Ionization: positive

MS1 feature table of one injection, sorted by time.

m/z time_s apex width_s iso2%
231.907 406 3.7e3 3 -
590.424 406 7.6e3 5 -
604.405 406 5.8e3 4 -
494.321 407 1.3e4 5 8
546.401 408 7.4e3 5 -
426.356 408 4.9e3 4 -
677.340 408 3.5e3 3 21
534.391 408 5.6e3 4 -
287.662 408 3.5e3 3 -
394.269 408 8.3e3 3 -
287.666 408 3.6e3 4 -
226.157 408 3.6e3 4 -
217.104 409 5.8e3 11 -
502.373 409 5.2e3 5 -
560.380 409 5.0e3 4 -
507.327 409 4.0e3 5 -
471.334 409 2.9e3 5 -
226.160 409 3.9e3 3 -
273.914 409 3.9e3 7 -
463.302 409 4.6e3 5 -
239.969 410 6.9e3 3 -
458.347 410 3.1e3 5 -
358.196 410 3.0e3 3 -
419.276 410 5.7e3 5 -
273.917 410 4.0e3 4 -
375.249 410 6.5e3 5 -
788.613 410 4.1e3 8 -
454.325 411 7.2e3 3 -
516.356 411 4.0e3 4 -
245.635 411 4.8e3 3 -
342.373 411 4.3e3 2 -
428.336 411 3.5e3 17 -
474.296 411 6.0e3 3 -
490.261 411 3.5e3 2 -
574.389 411 3.2e3 4 -
346.269 412 4.5e3 3 -
273.914 412 4.3e3 3 -
496.376 412 7.6e3 3 -
324.290 412 4.3e3 3 -
472.365 412 2.9e3 10 -
360.361 413 1.9e4 3 -
520.274 413 4.7e3 3 -
504.408 413 2.8e3 3 -
504.306 413 8.5e3 3 -
260.641 413 6.6e3 4 -
311.294 413 4.0e3 3 -
428.745 414 1.4e4 2 -
391.283 414 4.0e3 3 -
603.539 414 3.1e3 2 -
546.353 415 2.0e4 3 5
820.599 415 4.3e3 3 -
323.636 415 2.9e3 4 -
281.662 415 1.8e4 3 -
608.323 415 5.9e3 3 -
376.319 415 3.6e3 6 -
160.987 415 2.9e3 9 -
273.917 416 4.0e3 3 -
776.569 416 7.5e3 3 -
781.546 416 2.9e3 4 -
354.288 416 2.8e3 5 -
725.555 416 5.4e3 11 -
217.104 417 5.9e3 7 -
476.369 417 5.1e3 3 -
124.958 417 3.1e3 35 -
732.547 417 1.5e4 3 -
734.568 417 2.8e3 14 -
273.914 418 4.5e3 3 -
478.328 418 1.1e4 5 -
693.475 418 3.7e3 3 -
688.521 419 1.9e4 3 9
312.361 419 1.0e4 4 -
309.203 419 9.6e3 3 -
627.534 419 4.7e3 33 -
273.917 419 4.4e3 4 -
450.290 419 3.8e3 11 -
115.963 419 5.8e3 65 -
297.239 419 4.4e3 5 -
229.139 419 3.8e3 13 -
337.104 419 3.5e3 33 -
311.294 419 3.2e3 2 -
508.339 420 4.6e3 3 -
413.268 420 4.5e3 35 -
387.206 420 6.8e3 3 -
649.449 420 5.2e3 3 -
82.015 420 2.9e3 5 -
549.248 420 3.9e3 4 -
280.100 421 8.8e3 1 -
101.951 421 8.7e3 1 -
338.344 421 7.3e3 1 -
151.035 421 5.2e3 17 -
231.911 421 4.0e3 5 -
100.112 421 2.9e3 30 -
285.241 421 1.0e4 3 -
475.280 421 9.2e3 5 -
339.288 421 9.0e3 8 -
441.187 421 6.6e3 3 -
566.275 421 1.6e4 3 8
808.581 421 1.5e4 4 -
550.387 421 9.3e3 3 -
783.570 421 8.2e3 4 -
572.368 421 6.0e3 2 -
832.584 421 5.8e3 3 29
448.291 421 5.4e3 3 -
605.428 421 4.8e3 4 -
605.250 421 3.1e3 3 -
229.143 421 3.1e3 4 -
865.529 421 3.0e3 3 -
411.763 421 3.0e3 2 -
588.255 422 6.9e3 3 -
302.615 422 5.5e3 3 -
583.267 422 5.4e3 3 -
520.772 422 4.0e3 2 -
258.130 422 3.9e3 8 -
529.255 422 3.9e3 2 -
271.980 422 3.6e3 4 -
579.268 422 3.4e3 4 -
756.555 422 2.7e3 4 -
269.643 422 1.5e4 4 -
461.265 422 1.4e4 4 9
310.309 422 1.3e4 4 -
518.254 422 1.1e4 4 -
482.838 422 1.0e4 2 -
500.244 422 6.9e3 4 -
290.138 422 5.4e3 4 -
261.653 422 5.0e3 2 -
963.641 422 4.9e3 2 -
279.612 422 3.7e3 3 -
504.537 422 3.6e3 2 -
512.282 422 3.2e3 2 -
577.247 422 2.9e3 3 -
273.163 422 6.7e3 4 -
421.269 422 3.5e3 3 -
514.332 423 7.6e3 3 -
541.294 423 6.8e3 3 -
561.399 423 5.4e3 3 -
646.279 423 1.2e4 3 25
531.309 423 5.6e3 2 -
273.670 423 5.2e3 4 -
546.774 423 1.7e4 2 -
526.023 423 1.6e4 2 -
530.378 423 1.6e4 3 -
282.669 423 1.5e4 3 -
614.338 423 8.3e3 3 -
184.073 423 7.9e3 4 -
315.650 423 6.8e3 4 -
311.163 423 6.5e3 3 -
273.674 423 5.4e3 3 -
283.175 423 4.5e3 5 -
805.026 423 4.2e3 2 -
283.661 423 3.8e3 2 -
619.295 423 3.3e3 3 -
312.160 423 3.2e3 4 -
177.958 423 2.9e3 4 -
580.291 423 2.8e3 4 -
625.312 424 1.6e4 3 -
592.347 424 1.0e4 3 22
626.303 424 9.2e3 3 30
552.330 424 8.8e3 3 -
554.333 424 8.5e3 3 -
535.356 424 7.0e3 3 -
303.192 424 6.2e3 3 -
370.365 424 6.0e3 4 -
630.306 424 5.1e3 4 -
291.650 424 4.8e3 2 -
199.186 424 4.4e3 4 -
585.830 424 3.4e3 3 -
324.638 424 3.1e3 4 -
604.310 424 2.9e3 3 -
323.638 424 2.0e4 3 -
517.371 424 8.8e3 3 -
332.627 424 8.3e3 4 -
294.188 424 7.9e3 4 -
467.297 424 9.0e3 3 -
735.416 424 8.1e3 3 -
333.622 424 3.1e3 4 -
600.403 425 5.4e3 3 -
355.283 425 8.9e3 3 -
451.363 425 4.9e3 3 -
376.318 425 4.8e3 3 -
473.344 426 1.6e4 3 -
407.336 426 1.3e4 3 -
184.002 426 5.3e3 8 -
452.393 426 3.6e3 3 -
424.363 427 1.3e4 3 -
442.387 427 6.0e3 3 -
408.363 427 3.8e3 3 -
232.890 427 3.4e3 25 -
385.292 427 2.0e4 3 -
363.311 427 1.2e4 3 -
273.917 427 4.1e3 10 -
280.263 427 3.5e3 3 -
272.933 427 2.8e3 5 -
341.265 428 2.0e4 3 -
297.239 428 7.7e3 3 -
472.363 428 3.7e3 19 -
441.297 428 3.6e3 2 -
319.284 428 2.9e3 3 -
273.646 428 8.1e3 3 -
503.242 428 4.4e3 3 -
437.188 428 3.4e3 2 -
